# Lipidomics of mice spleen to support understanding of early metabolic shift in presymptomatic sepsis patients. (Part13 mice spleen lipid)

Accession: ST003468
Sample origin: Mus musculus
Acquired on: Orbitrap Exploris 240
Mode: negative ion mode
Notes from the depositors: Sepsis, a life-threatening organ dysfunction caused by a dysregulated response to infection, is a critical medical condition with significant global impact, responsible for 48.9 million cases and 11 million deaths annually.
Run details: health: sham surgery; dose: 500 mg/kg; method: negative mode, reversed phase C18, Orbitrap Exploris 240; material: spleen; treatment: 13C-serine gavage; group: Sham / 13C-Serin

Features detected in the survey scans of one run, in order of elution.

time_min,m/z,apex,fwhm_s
3.46,593.122,8.8e5,4
3.46,203.087,8.2e5,4
3.46,589.070,7.0e5,3
3.46,594.122,5.9e5,3
3.46,734.007,5.7e5,3
3.46,639.127,4.7e5,4
3.46,717.104,3.9e5,4
3.46,203.074,3.9e5,3
3.46,683.135,3.8e5,3
3.46,814.013,3.6e5,3
3.46,701.028,3.6e5,3
3.46,796.009,3.4e5,4
3.46,743.140,3.4e5,3
3.46,670.115,3.2e5,5
3.46,696.149,3.1e5,3
3.46,1223.270,3.0e5,3
3.46,449.043,3.0e5,3
3.46,773.971,2.9e5,5
3.46,641.105,2.6e5,3
3.46,702.103,2.4e5,3
3.46,824.041,2.4e5,5
3.46,806.036,2.3e5,3
3.46,1274.195,2.2e5,4
3.46,937.335,2.0e5,3
3.46,770.106,1.9e5,5
3.46,321.904,1.7e5,26
3.46,365.883,1.7e5,12
3.46,201.071,1.6e5,4
3.47,759.003,8.0e5,5
3.47,699.106,4.2e5,5
3.47,596.100,3.5e5,3
3.47,595.099,3.4e5,3
3.47,771.110,3.3e5,4
3.47,721.964,2.2e5,4
3.47,694.055,1.8e5,4
3.47,741.153,1.8e5,4
3.47,817.009,1.8e5,3
3.47,762.076,1.6e5,5
3.48,769.032,4.5e5,5
3.50,804.012,1.6e5,3
